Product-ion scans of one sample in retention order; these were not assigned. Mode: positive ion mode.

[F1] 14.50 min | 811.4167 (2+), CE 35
666.122:27 680.080:73 680.963:14 722.663:20 736.591:100 737.453:17 788.112:18 1164.518:20 1165.520:16 1222.444:10

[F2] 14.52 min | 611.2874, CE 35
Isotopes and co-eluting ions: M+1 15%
195.063:17 366.237:14 369.216:12 397.261:47 398.266:100 399.379:16 448.249:48 449.219:91 450.241:18 578.244:33

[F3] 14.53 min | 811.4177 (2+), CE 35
666.062:23 679.742:33 680.453:43 722.619:15 736.566:100 737.442:17 788.619:13 1164.448:19 1165.471:16 1221.438:10

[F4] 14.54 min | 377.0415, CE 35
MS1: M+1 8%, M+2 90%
307.970:86 308.925:100

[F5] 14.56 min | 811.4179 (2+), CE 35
665.758:18 666.515:25 679.997:89 680.984:23 722.612:30 736.306:72 737.101:100 788.163:22 1164.455:28 1165.463:25

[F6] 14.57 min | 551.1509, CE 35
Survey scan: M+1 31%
389.060:100

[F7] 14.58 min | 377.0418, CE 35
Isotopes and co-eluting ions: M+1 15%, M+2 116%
308.004:52 308.982:100

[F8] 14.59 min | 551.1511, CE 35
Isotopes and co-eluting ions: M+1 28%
389.158:100

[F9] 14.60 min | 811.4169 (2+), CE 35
665.870:10 666.621:16 679.804:34 680.445:37 722.678:18 736.594:100 737.450:18 788.053:14 1164.505:19 1165.490:15

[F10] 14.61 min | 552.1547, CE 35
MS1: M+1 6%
389.212:100 390.144:32

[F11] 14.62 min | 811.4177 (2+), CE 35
666.501:13 680.026:59 680.945:15 722.597:17 736.633:100 737.496:22 788.464:10 1164.434:17 1165.492:15 1222.510:11

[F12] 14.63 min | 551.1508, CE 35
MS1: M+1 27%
389.105:100

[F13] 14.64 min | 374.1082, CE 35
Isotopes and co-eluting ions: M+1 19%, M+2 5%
124.165:12 180.101:8 198.078:100

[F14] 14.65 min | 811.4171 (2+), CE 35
666.113:21 680.063:70 680.936:12 722.615:17 736.555:100 737.400:22 788.115:17 793.101:10 1164.493:21 1165.523:16

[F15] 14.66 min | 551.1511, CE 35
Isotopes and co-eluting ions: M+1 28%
389.156:100

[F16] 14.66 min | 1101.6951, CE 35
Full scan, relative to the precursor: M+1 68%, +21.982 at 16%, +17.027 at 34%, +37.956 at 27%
339.186:5 485.263:17 486.324:9 607.313:12 632.357:5 647.254:24 665.223:100 892.346:5 1043.436:21 1083.582:27

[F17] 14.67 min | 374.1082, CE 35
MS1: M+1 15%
124.120:12 180.176:7 198.052:100

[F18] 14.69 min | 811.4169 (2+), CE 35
666.167:30 680.146:78 680.847:13 722.706:19 736.609:100 737.375:28 788.197:18 1164.483:20 1165.529:21 1222.511:13

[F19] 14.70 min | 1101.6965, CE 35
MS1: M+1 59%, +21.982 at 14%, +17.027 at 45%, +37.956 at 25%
339.159:5 391.285:6 485.232:15 486.272:8 607.320:10 647.233:36 665.242:100 891.499:6 1043.549:15 1083.509:19

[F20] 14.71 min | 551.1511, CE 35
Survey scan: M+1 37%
389.134:100

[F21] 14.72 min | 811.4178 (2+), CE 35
666.112:24 679.786:40 680.481:42 722.625:20 736.542:100 737.382:19 788.036:18 1164.483:20 1165.509:14 1221.508:12

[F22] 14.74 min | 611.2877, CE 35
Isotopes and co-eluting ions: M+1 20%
195.095:19 366.254:13 397.219:42 398.230:100 399.324:15 437.136:11 448.154:41 449.168:99 450.265:17 578.182:34

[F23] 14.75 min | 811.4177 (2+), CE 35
665.826:18 666.453:24 680.129:86 680.995:19 722.608:16 736.281:46 737.061:100 788.493:20 1164.467:22 1165.441:21

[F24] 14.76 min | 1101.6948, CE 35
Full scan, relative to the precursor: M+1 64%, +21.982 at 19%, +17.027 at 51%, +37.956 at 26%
339.213:7 485.310:16 486.218:9 607.371:11 647.273:29 665.226:100 892.451:7 970.289:7 1043.309:21 1083.580:27

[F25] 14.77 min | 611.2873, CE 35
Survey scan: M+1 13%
195.113:18 366.236:14 397.198:43 398.182:100 399.311:18 437.214:14 448.197:42 449.210:96 450.248:20 578.250:32

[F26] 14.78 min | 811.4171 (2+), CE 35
666.180:25 680.114:63 680.957:12 722.821:18 736.690:100 737.468:28 788.509:15 1164.521:14 1165.517:21 1222.554:11

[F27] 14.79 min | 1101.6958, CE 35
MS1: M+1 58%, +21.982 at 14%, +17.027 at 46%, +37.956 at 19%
339.181:7 485.208:15 486.226:9 504.341:4 607.152:13 647.217:21 665.200:100 892.338:4 1043.286:17 1083.634:19

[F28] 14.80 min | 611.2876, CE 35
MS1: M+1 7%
195.226:19 366.238:14 397.187:44 398.251:94 399.316:15 437.127:13 448.187:41 449.202:100 450.214:16 578.257:29

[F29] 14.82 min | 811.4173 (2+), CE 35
666.090:28 679.719:34 680.452:45 722.644:20 736.541:100 737.416:24 788.029:19 1164.498:21 1165.499:15 1221.517:12

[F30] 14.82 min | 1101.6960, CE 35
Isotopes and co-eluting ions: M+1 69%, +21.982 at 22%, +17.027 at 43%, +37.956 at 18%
339.107:6 485.233:15 486.247:6 607.220:8 647.321:27 665.253:100 891.373:7 892.353:8 1043.237:25 1083.606:19

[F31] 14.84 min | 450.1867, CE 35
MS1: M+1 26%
177.176:7 288.150:100

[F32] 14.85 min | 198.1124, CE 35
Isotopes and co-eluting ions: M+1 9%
181.081:100

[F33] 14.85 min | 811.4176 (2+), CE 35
665.807:12 666.551:17 679.779:25 680.418:55 723.051:14 736.624:100 737.479:22 1164.515:18 1165.455:19 1222.501:12

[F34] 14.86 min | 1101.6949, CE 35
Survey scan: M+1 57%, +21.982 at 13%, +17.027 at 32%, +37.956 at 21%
339.103:6 485.286:15 486.203:6 514.330:5 607.325:11 647.345:27 665.227:100 891.434:7 1043.358:18 1083.654:26

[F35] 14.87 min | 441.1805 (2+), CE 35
136.212:17 239.104:7 381.157:6 389.638:50 394.755:6 403.647:100 423.188:6 432.193:18 568.289:5 643.211:83

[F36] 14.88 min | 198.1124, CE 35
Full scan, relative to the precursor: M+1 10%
181.140:100

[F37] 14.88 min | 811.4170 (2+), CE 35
666.173:27 679.742:26 680.455:51 723.087:11 736.687:100 737.412:25 788.169:13 1164.438:14 1165.490:19 1222.463:11

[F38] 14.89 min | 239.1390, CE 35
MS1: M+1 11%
136.122:38 175.044:22 193.082:28 195.108:39 207.123:31 211.159:52 221.167:100 221.947:21 227.774:43 229.999:43

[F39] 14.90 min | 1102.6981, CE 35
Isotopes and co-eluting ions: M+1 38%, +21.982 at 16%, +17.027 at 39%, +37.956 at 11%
485.212:19 486.188:22 608.286:12 647.220:14 648.260:26 665.290:81 666.264:100 1044.082:16 1044.690:11 1084.592:30

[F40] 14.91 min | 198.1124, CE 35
181.125:100

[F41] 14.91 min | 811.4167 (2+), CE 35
666.005:24 680.133:73 680.990:20 722.688:14 736.678:100 737.313:27 788.302:21 1164.376:14 1165.412:25 1222.546:14

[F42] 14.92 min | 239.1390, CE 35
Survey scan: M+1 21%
119.136:14 129.174:14 138.054:18 168.022:13 169.020:13 193.087:30 208.085:17 215.784:51 221.218:96 230.097:100

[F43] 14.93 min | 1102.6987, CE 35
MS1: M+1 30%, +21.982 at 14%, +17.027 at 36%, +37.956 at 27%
485.225:16 486.202:24 608.292:13 647.215:20 648.320:26 665.202:86 666.286:100 1044.477:22 1083.968:9 1084.608:31

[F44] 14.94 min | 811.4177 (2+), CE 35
666.106:23 680.050:71 680.963:14 723.018:13 736.583:100 737.383:13 788.149:16 1164.495:20 1165.518:17 1221.528:10

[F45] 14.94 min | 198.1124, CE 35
181.091:100

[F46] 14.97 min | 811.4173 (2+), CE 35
666.153:25 679.702:30 680.461:55 722.639:16 736.587:100 737.451:26 788.191:16 1164.463:16 1165.430:17 1222.598:14

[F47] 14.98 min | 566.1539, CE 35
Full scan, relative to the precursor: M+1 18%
177.071:99 268.801:36 334.999:16 353.146:100 426.917:23 444.872:13

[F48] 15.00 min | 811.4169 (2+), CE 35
666.098:24 680.050:72 680.924:11 722.298:9 723.040:11 736.570:100 737.524:17 788.061:16 1164.453:18 1165.451:16

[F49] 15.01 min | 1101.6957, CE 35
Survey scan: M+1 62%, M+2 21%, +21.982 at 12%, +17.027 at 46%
485.333:16 486.286:8 514.251:6 607.380:12 647.279:32 665.199:100 891.528:7 892.332:8 1043.353:17 1083.572:26

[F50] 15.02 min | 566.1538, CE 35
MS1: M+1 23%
177.121:100 269.005:35 335.138:17 353.060:90 426.479:5 427.112:15 444.790:11

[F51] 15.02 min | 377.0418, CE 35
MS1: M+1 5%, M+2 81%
307.958:78 309.094:100

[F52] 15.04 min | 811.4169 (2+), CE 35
666.068:21 680.066:66 681.089:15 722.617:18 736.581:100 737.464:17 788.096:13 1164.452:21 1165.458:18 1222.500:11

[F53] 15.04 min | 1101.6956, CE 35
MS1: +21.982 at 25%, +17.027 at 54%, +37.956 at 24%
339.109:7 485.280:15 486.158:8 607.126:11 647.190:31 665.202:100 891.209:6 892.217:10 1043.328:19 1083.639:20

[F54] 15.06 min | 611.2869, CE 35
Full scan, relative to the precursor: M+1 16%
195.160:15 366.165:13 369.240:12 397.209:45 398.192:100 399.186:14 448.146:39 449.190:98 450.216:17 578.204:35

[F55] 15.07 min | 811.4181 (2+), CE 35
666.209:26 679.765:23 680.436:57 723.178:18 736.655:100 737.403:18 788.287:18 1164.409:18 1165.538:16 1222.521:11

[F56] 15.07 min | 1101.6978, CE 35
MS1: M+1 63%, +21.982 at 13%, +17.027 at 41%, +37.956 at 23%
339.177:8 391.255:6 485.346:13 486.248:9 607.267:11 647.153:28 665.292:100 988.453:6 1043.291:22 1083.630:21

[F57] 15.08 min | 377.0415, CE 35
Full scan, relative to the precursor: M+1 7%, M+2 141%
307.972:78 308.966:100

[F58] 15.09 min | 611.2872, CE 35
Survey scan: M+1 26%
195.104:18 366.186:16 397.208:42 398.204:99 399.236:16 437.194:13 448.151:40 449.207:100 450.203:22 578.183:33

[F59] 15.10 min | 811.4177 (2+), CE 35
666.106:23 680.060:72 680.848:17 722.747:13 736.625:100 737.489:23 788.236:15 1164.470:16 1165.479:21 1222.522:11

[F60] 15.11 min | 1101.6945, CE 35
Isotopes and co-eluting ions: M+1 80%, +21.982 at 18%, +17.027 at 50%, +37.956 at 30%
339.185:8 485.266:17 486.153:8 607.161:14 647.274:30 665.351:100 892.304:6 988.415:7 1043.228:17 1083.645:21

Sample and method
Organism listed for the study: Spinacia oleracea
Mass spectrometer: LTQ-FT (Thermo Fisher Scientific)
Run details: tissue: leaf; cultivar: Wasesaradaakari; treatment: no film; organism: Spinacia oleracea
Accession: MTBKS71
